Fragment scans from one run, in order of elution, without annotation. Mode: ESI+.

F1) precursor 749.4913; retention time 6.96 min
# mass/charge|norm. int.
89.064|7
121.070|3
133.092|12
144.084|4
166.098|4
177.121|7
247.219|8
291.246|7
407.225|3
451.252|3
746.477|9
746.982|8
747.489|5
749.487|100

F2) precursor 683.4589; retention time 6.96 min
# mass/charge|norm. int.
89.064|56
121.070|32
133.093|100
144.084|24
165.100|22
166.099|24
177.121|44
247.218|63
291.246|44
407.223|18
451.252|22
680.435|100
680.937|72
681.441|43

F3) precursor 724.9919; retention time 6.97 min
# mass/charge|norm. int.
89.064|55
121.071|20
133.092|100
144.084|32
147.088|15
165.100|18
166.099|21
177.121|48
188.113|15
221.150|16
247.218|64
291.247|53
407.224|18
451.254|19

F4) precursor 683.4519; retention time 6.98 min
# mass/charge|norm. int.
89.064|6
121.071|4
133.093|10
144.084|2
166.100|3
177.121|5
247.219|7
291.248|5
407.225|2
451.254|3
680.437|12
680.940|8
681.441|5
683.446|100

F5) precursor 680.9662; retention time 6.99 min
# mass/charge|norm. int.
89.064|59
121.071|29
133.093|100
144.085|27
165.099|22
166.099|25
177.122|47
221.151|17
247.219|63
291.247|49
337.122|21
365.155|40
407.224|21
451.256|25

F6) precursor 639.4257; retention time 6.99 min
# mass/charge|norm. int.
89.064|6
121.071|4
133.093|10
144.085|4
166.100|2
177.121|4
247.219|7
291.248|4
407.225|2
451.254|2
636.408|16
636.910|10
637.410|4
639.417|100

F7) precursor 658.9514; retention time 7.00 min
# mass/charge|norm. int.
89.065|60
121.071|39
133.093|100
144.085|33
147.088|18
165.100|19
166.100|23
177.122|48
221.150|16
247.219|67
291.248|46
407.227|20
451.254|23
495.284|18

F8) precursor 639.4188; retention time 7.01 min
# mass/charge|norm. int.
89.064|5
121.071|4
133.092|10
144.084|3
166.100|2
177.121|5
247.218|5
291.248|4
407.225|2
451.252|2
636.406|15
636.908|10
637.407|4
639.415|100

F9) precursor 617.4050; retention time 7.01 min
# mass/charge|norm. int.
89.064|4
121.071|3
133.092|9
144.084|3
177.121|4
247.219|5
291.247|3
407.224|2
451.252|3
540.034|3
614.392|14
614.894|9
615.395|4
617.401|100

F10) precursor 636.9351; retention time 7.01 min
# mass/charge|norm. int.
89.064|61
121.070|43
133.092|100
144.085|26
147.087|18
165.100|23
166.099|24
177.121|57
247.218|70
291.247|54
337.122|28
407.225|23
451.253|25
633.451|20

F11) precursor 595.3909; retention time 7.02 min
# mass/charge|norm. int.
89.064|7
121.070|4
133.093|8
144.084|3
165.099|2
177.121|4
247.219|6
291.247|3
407.224|2
451.253|2
592.377|14
592.881|10
593.381|5
595.387|100

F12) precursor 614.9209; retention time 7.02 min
# mass/charge|norm. int.
89.064|68
121.070|42
133.092|100
144.085|30
147.087|23
165.099|27
166.098|22
177.121|51
247.217|80
291.246|43
319.240|96
407.224|21
451.254|28
495.281|21

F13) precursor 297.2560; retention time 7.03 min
# mass/charge|norm. int.
81.074|27
83.089|8
93.074|9
95.090|36
107.091|12
109.106|21
121.107|11
127.118|9
135.123|14
137.138|7
155.150|28
169.130|100
170.135|13
279.245|7

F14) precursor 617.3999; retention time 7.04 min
# mass/charge|norm. int.
89.064|5
121.070|4
133.092|9
144.084|3
177.121|4
247.217|5
291.244|3
319.239|15
320.242|3
540.030|4
614.388|12
614.891|9
615.392|5
617.398|100

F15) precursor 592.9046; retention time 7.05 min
# mass/charge|norm. int.
89.064|63
121.070|60
133.092|100
144.084|35
147.087|28
165.099|31
166.098|37
177.121|53
247.216|73
291.246|35
407.222|26
451.250|32
589.418|33
590.419|31

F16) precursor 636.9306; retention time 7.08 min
# mass/charge|norm. int.
89.064|17
121.070|10
133.091|30
144.083|9
165.097|11
177.119|17
247.215|14
291.245|12
337.119|100
338.123|45
339.124|9
451.249|8
633.442|21
634.447|15

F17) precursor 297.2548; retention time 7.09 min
# mass/charge|norm. int.
81.073|18
93.074|13
95.089|35
107.089|8
109.105|15
121.105|10
135.123|10
141.133|9
153.134|14
169.129|10
169.166|33
183.145|100
184.151|9
251.248|17

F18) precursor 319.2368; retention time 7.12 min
# mass/charge|norm. int.
95.092|8
112.033|25
121.040|10
131.007|39
149.018|70
167.029|26
174.080|13
223.055|29
255.099|10
273.110|19
285.186|26
303.197|100
304.204|12
319.238|41

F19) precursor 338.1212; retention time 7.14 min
# mass/charge|norm. int.
95.087|27
105.034|22
149.018|21
167.030|21
174.080|20
207.062|20
215.034|21
233.080|21
251.092|42
255.100|34
273.117|25
303.198|48
338.122|100

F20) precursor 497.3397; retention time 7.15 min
# mass/charge|norm. int.
85.102|2
89.063|7
113.135|2
133.091|9
177.120|4
241.229|4
251.095|3
277.107|3
303.196|2
433.215|3
494.332|18
494.834|16
495.332|9
497.339|100

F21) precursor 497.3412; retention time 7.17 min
# mass/charge|norm. int.
71.088|2
85.105|3
89.063|6
133.091|8
177.120|4
241.227|5
251.093|2
339.233|2
353.218|2
494.333|21
494.832|18
495.324|8
495.837|2
497.340|100

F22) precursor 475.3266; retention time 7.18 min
# mass/charge|norm. int.
89.062|6
133.092|5
144.083|3
177.119|5
251.090|3
277.102|2
303.199|2
450.299|3
472.318|31
472.818|20
473.363|60
473.816|2
475.326|100

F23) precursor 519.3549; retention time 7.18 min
# mass/charge|norm. int.
89.063|7
102.072|2
133.091|5
144.082|3
177.120|3
184.081|3
221.147|2
251.090|2
277.108|2
494.340|2
516.346|17
516.847|11
517.390|28
519.353|100

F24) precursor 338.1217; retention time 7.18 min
# mass/charge|norm. int.
121.108|23
167.069|32
189.052|16
233.080|17
241.083|31
251.088|39
259.093|39
277.108|28
303.202|69
321.226|28
335.203|20
338.123|100

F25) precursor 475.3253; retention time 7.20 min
# mass/charge|norm. int.
112.032|23
149.018|17
217.137|52
223.057|33
285.184|16
303.196|64
322.239|85
322.741|34
359.223|35
377.235|33
472.315|37
472.819|27
473.361|34
475.326|100

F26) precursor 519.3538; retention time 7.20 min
# mass/charge|norm. int.
85.104|3
89.063|5
124.085|2
133.091|8
144.084|2
166.097|2
177.121|3
184.081|2
516.345|17
516.847|16
517.348|7
517.390|20
517.844|2
519.353|100

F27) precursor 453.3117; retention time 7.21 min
# mass/charge|norm. int.
87.047|6
89.062|24
133.092|19
177.118|11
251.087|5
277.108|11
321.139|8
428.287|14
433.341|7
450.302|100
450.804|73
451.302|29
451.805|6
453.311|98

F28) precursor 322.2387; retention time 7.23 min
# mass/charge|norm. int.
95.088|6
112.032|13
121.038|6
131.006|30
149.017|44
167.028|26
223.057|21
267.172|7
285.185|20
285.250|3
286.187|3
303.195|100
304.199|16

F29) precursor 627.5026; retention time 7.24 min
# mass/charge|norm. int.
133.090|6
217.136|19
226.141|6
322.239|84
322.741|34
323.242|8
325.247|100
326.250|21
328.174|8
331.243|6
359.223|9
377.234|6
624.403|17
624.900|10

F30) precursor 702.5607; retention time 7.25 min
# mass/charge|norm. int.
85.104|12
89.063|45
113.137|9
117.094|9
127.151|8
133.090|100
177.119|56
221.147|17
315.300|9
372.255|12
503.324|10
685.533|29
686.538|12
702.562|47

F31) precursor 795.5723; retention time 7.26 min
# mass/charge|norm. int.
133.091|1
792.623|1
793.558|1
795.572|100

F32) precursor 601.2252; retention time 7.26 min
# mass/charge|norm. int.
89.063|13
121.069|3
133.090|13
134.094|2
177.118|6
233.087|22
234.090|2
365.154|3
381.108|29
382.112|6
479.184|10
480.186|4
599.381|2
601.226|100

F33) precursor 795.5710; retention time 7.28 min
# mass/charge|norm. int.
133.090|1
793.555|1
795.571|100

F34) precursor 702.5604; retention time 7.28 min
# mass/charge|norm. int.
85.104|7
89.062|39
113.137|7
117.094|9
133.090|100
134.094|7
177.118|49
221.146|14
271.273|8
315.302|9
503.324|10
685.534|27
686.534|11
702.560|46

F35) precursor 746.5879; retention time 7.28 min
# mass/charge|norm. int.
85.104|8
89.063|43
113.136|9
117.095|11
127.153|7
131.074|9
133.090|100
177.118|47
221.146|16
271.272|8
315.303|7
729.560|24
730.567|9
746.587|61

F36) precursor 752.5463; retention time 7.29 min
# mass/charge|norm. int.
751.543|100
752.405|1
752.547|39

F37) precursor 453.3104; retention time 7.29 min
# mass/charge|norm. int.
85.104|4
89.062|11
133.091|9
205.057|5
207.061|4
251.092|4
274.189|5
277.101|4
399.320|4
428.285|4
450.302|59
450.803|35
451.305|10
453.309|100

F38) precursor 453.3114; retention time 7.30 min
# mass/charge|norm. int.
85.104|5
89.063|14
133.091|10
205.057|5
223.069|7
233.078|7
251.088|8
274.191|6
277.106|9
321.131|5
450.300|71
450.803|50
451.304|19
453.309|100

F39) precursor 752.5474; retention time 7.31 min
# mass/charge|norm. int.
751.544|100
752.547|38

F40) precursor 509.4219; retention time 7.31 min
# mass/charge|norm. int.
85.104|19
89.063|100
133.089|85
177.119|35
221.146|11
283.183|11
289.173|19
327.209|21
333.202|19
375.216|11
377.225|13
415.195|10
419.246|8
507.337|22

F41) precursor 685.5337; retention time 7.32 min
# mass/charge|norm. int.
85.104|14
87.047|8
89.063|57
113.138|6
117.095|8
127.152|6
133.090|100
134.093|6
177.118|56
183.217|6
221.145|12
315.297|7
682.438|6
683.439|7

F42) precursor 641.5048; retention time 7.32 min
# mass/charge|norm. int.
71.087|7
85.104|12
89.062|58
113.136|6
117.094|5
127.153|6
133.091|100
134.094|9
177.119|50
178.123|6
183.216|6
221.147|6
265.174|5
459.294|7

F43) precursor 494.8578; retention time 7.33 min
# mass/charge|norm. int.
85.104|18
87.046|15
89.062|100
103.042|19
124.084|19
133.091|87
144.082|35
177.118|69
207.062|23
233.076|17
251.090|26
277.108|17
333.201|25
472.321|15

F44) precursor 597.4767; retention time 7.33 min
# mass/charge|norm. int.
71.088|11
85.104|13
89.062|56
99.120|5
113.136|7
117.094|7
127.152|5
133.090|100
177.118|48
178.124|5
221.146|9
271.272|7
362.242|5
415.269|7

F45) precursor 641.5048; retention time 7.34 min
# mass/charge|norm. int.
85.103|25
89.062|80
111.120|7
113.135|9
127.152|8
131.076|7
133.090|100
134.095|7
177.119|47
183.217|7
221.147|16
592.407|7
639.407|8
641.498|9

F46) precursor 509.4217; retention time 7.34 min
# mass/charge|norm. int.
71.089|17
85.105|15
89.062|75
113.134|8
133.091|100
134.094|12
144.083|15
166.098|7
177.118|51
221.146|13
289.169|13
333.200|17
377.227|7
507.335|7

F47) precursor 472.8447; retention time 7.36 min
# mass/charge|norm. int.
85.105|16
89.063|81
90.066|14
102.072|12
133.090|100
144.082|27
177.117|61
207.061|16
251.090|35
277.105|28
318.215|13
333.203|22
450.302|33
471.336|17

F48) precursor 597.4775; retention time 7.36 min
# mass/charge|norm. int.
71.088|6
85.104|14
89.062|69
111.120|6
113.136|7
117.095|7
127.149|6
133.090|100
134.093|6
177.118|43
183.216|9
221.143|7
315.301|5
362.246|8

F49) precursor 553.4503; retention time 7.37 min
# mass/charge|norm. int.
71.089|6
85.104|12
89.063|55
99.123|5
113.137|9
127.152|5
133.090|100
177.118|36
183.216|5
221.145|9
239.159|6
318.215|7
371.236|8
509.420|5

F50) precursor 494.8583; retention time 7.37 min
# mass/charge|norm. int.
85.102|15
89.063|74
103.043|22
133.090|100
144.081|20
166.095|19
177.117|30
251.087|21
277.108|13
333.197|13
377.227|12
459.306|14
472.319|13
493.337|12

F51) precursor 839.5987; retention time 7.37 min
# mass/charge|norm. int.
89.063|1
133.091|1
177.118|1
835.642|1
836.649|1
839.598|100

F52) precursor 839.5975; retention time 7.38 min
# mass/charge|norm. int.
89.062|1
133.091|1
177.119|1
839.598|100

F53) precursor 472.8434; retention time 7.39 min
# mass/charge|norm. int.
89.061|57
133.090|100
144.081|26
177.120|46
221.147|14
233.079|15
251.092|18
277.107|16
289.171|15
318.220|13
333.200|31
450.305|21
450.797|15
471.333|27

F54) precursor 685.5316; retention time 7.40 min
# mass/charge|norm. int.
85.104|12
87.047|6
89.062|47
113.136|7
117.095|5
133.090|100
134.095|6
175.105|5
177.118|39
183.216|15
221.145|11
369.273|8
503.318|5
683.459|6

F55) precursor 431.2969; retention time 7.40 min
# mass/charge|norm. int.
89.063|6
133.091|9
207.062|6
251.090|10
277.104|6
309.289|9
321.135|4
406.774|5
428.290|51
428.789|44
429.287|14
429.333|100
429.788|4
431.294|33

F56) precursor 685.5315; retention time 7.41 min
# mass/charge|norm. int.
71.088|7
85.104|15
89.063|63
99.119|8
117.094|7
133.090|100
134.094|10
177.118|46
183.218|18
221.146|11
271.272|7
327.176|9
355.196|13
369.275|7

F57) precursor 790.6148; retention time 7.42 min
# mass/charge|norm. int.
85.104|10
89.062|46
117.095|12
127.152|9
133.090|100
177.119|63
183.217|21
221.146|15
227.245|10
271.274|10
315.301|11
773.586|24
774.587|12
790.613|68

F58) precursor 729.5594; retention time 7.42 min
# mass/charge|norm. int.
85.105|12
89.062|59
113.136|11
117.095|14
133.090|100
134.093|10
177.118|45
183.216|13
221.146|15
311.199|16
315.300|10
329.209|15
367.228|15
417.097|9

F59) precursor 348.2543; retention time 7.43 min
# mass/charge|norm. int.
105.037|7
112.032|8
131.006|23
149.017|34
149.139|5
167.027|22
223.058|17
237.230|6
293.189|15
294.191|7
311.199|100
312.201|17
329.210|75
330.214|10

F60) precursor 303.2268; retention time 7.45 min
# mass/charge|norm. int.
71.015|23
89.026|100
90.031|6
145.091|16
207.059|4

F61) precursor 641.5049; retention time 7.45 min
# mass/charge|norm. int.
85.104|4
89.062|13
133.090|22
177.119|9
183.218|3
325.210|100
326.212|17
337.116|68
338.120|13

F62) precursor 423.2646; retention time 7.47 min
# mass/charge|norm. int.
134.988|9
153.000|43
162.984|31
180.996|100
181.999|4
199.007|17
237.060|5

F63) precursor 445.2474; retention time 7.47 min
# mass/charge|norm. int.
179.074|6
259.043|6
315.108|7
333.119|5
389.183|11
443.349|100
445.248|25

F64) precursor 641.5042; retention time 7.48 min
# mass/charge|norm. int.
85.105|6
89.062|26
133.090|42
177.118|16
183.215|9
325.210|100
326.213|17
327.213|4
337.116|68
338.120|13
339.121|4
355.228|5
373.239|4
428.287|7

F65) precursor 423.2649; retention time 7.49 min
# mass/charge|norm. int.
134.989|10
153.000|50
162.984|37
180.996|100
181.999|4
199.007|17
237.061|5

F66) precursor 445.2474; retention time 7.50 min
# mass/charge|norm. int.
179.074|4
259.043|4
315.107|4
333.118|3
389.183|6
443.349|100
445.248|13

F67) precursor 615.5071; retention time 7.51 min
# mass/charge|norm. int.
85.104|11
89.063|47
113.136|7
127.152|7
133.090|100
134.094|10
177.118|48
183.216|18
221.146|10
271.273|5
315.301|8
415.268|15
597.477|18
598.481|9

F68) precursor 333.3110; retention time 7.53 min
# mass/charge|norm. int.
85.105|7
89.064|15
105.035|45
149.064|100
150.069|15
151.100|6
215.029|10

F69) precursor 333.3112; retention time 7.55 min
# mass/charge|norm. int.
71.087|5
85.104|4
89.063|5
105.036|27
149.065|100
150.069|11
151.102|4

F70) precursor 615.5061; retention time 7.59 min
# mass/charge|norm. int.
71.087|7
85.104|10
89.062|50
133.090|100
134.094|7
177.118|52
183.217|23
221.145|10
271.272|10
315.298|9
415.268|19
597.476|25
598.482|6
615.503|6

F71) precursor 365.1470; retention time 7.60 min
# mass/charge|norm. int.
105.036|11
131.007|6
149.017|10
159.119|7
167.027|7
172.108|9
181.115|8
243.107|9
251.091|9
317.206|9
343.208|13
361.212|7
362.740|7
365.147|100

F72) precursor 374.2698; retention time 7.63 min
# mass/charge|norm. int.
81.072|6
95.088|10
109.104|7
123.120|5
131.006|25
149.017|32
167.027|13
197.124|6
206.131|7
263.244|8
319.204|18
337.215|100
338.219|16
355.227|16

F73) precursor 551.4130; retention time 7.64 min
# mass/charge|norm. int.
131.005|12
149.016|14
167.027|10
197.125|28
206.131|27
243.151|16
263.246|11
319.204|11
337.216|69
338.219|13
355.225|10
374.270|100
374.772|58
375.276|13

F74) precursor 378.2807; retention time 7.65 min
# mass/charge|norm. int.
81.072|27
85.103|17
89.062|100
119.090|16
133.090|49
149.065|26
159.122|26
195.130|34
335.177|26
338.220|36
339.212|19
341.208|29
351.173|17
378.283|96

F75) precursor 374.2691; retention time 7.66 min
# mass/charge|norm. int.
81.073|6
95.087|7
109.105|6
131.005|22
149.017|28
149.064|6
167.027|15
197.126|8
206.131|7
263.246|7
319.204|15
337.215|100
338.219|13
355.225|14

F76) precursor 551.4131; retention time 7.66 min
# mass/charge|norm. int.
131.005|16
149.016|24
167.028|10
197.126|28
206.132|35
243.150|15
263.246|11
319.204|12
337.215|72
338.219|13
355.228|10
374.270|100
374.771|48
375.271|13

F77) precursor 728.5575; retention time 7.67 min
# mass/charge|norm. int.
197.125|7
206.130|7
243.151|7
337.215|10
374.270|100
374.771|48
375.274|13
377.277|82
378.282|12

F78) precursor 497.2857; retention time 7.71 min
# mass/charge|norm. int.
89.063|2
133.087|4
140.073|7
285.180|3
303.193|8
335.197|2
337.216|3
367.141|2
367.217|3
395.213|4
441.222|14
442.224|3
495.346|3
497.286|100

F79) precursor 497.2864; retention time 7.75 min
# mass/charge|norm. int.
133.089|12
177.118|10
283.182|8
303.192|10
385.153|6
441.218|12
479.423|8
495.338|10
497.285|100

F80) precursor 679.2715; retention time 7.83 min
# mass/charge|norm. int.
112.032|12
223.054|5
231.149|39
337.115|52
338.117|8
350.268|100
350.770|52
351.273|12
351.778|3
353.277|54
365.147|95
366.151|27
387.252|6
677.501|72

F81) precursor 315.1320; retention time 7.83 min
# mass/charge|norm. int.
95.089|3
105.037|39
106.039|4
149.064|100
150.069|12
313.285|5

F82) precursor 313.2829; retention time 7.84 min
# mass/charge|norm. int.
95.087|5
105.036|34
149.064|100
150.065|7
257.255|4
313.282|15

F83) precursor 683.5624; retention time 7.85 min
# mass/charge|norm. int.
112.031|6
223.055|3
231.150|22
350.268|45
350.770|20
351.271|6
353.276|100
354.279|21

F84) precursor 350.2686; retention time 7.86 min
# mass/charge|norm. int.
93.023|15
99.024|10
112.031|100
121.036|18
131.005|35
149.016|55
167.027|40
223.056|62
231.154|7
295.203|8
313.214|46
314.222|11
331.225|85
332.228|20

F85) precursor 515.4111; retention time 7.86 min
# mass/charge|norm. int.
112.031|100
121.036|20
131.005|8
149.016|14
167.029|8
223.055|53
231.150|88
313.212|12
331.225|36
332.229|7
350.268|67
350.771|27
387.252|22
405.260|11

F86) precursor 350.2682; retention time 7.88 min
# mass/charge|norm. int.
93.022|18
99.023|18
105.035|13
112.031|79
121.036|33
131.006|37
149.016|52
149.063|11
167.027|42
223.054|57
295.205|13
313.214|51
331.225|100
332.227|25

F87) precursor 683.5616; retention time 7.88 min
# mass/charge|norm. int.
112.031|4
121.036|3
231.149|20
337.113|3
350.268|33
350.769|16
351.270|5
353.276|100
354.279|20
365.148|5
366.148|6

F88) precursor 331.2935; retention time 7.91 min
# mass/charge|norm. int.
85.102|4
95.087|8
96.090|3
105.036|23
106.039|4
109.103|4
149.063|100
150.065|13
311.194|4
329.207|5

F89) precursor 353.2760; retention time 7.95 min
# mass/charge|norm. int.
112.031|12
131.005|33
149.016|41
150.019|9
167.028|32
223.054|24
295.202|10
313.216|37
314.217|21
331.225|82
332.230|46
333.227|10
335.217|8
353.277|100

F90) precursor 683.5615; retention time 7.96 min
# mass/charge|norm. int.
231.150|4
350.268|22
350.770|10
353.276|100
354.279|22

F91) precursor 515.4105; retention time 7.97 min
# mass/charge|norm. int.
112.031|21
121.036|11
131.005|11
149.016|17
223.055|33
231.150|49
240.155|15
313.213|20
331.225|47
350.268|100
350.770|48
351.270|10
387.253|38
405.263|16

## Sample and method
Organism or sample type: Homo sapiens
MS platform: maXis
Study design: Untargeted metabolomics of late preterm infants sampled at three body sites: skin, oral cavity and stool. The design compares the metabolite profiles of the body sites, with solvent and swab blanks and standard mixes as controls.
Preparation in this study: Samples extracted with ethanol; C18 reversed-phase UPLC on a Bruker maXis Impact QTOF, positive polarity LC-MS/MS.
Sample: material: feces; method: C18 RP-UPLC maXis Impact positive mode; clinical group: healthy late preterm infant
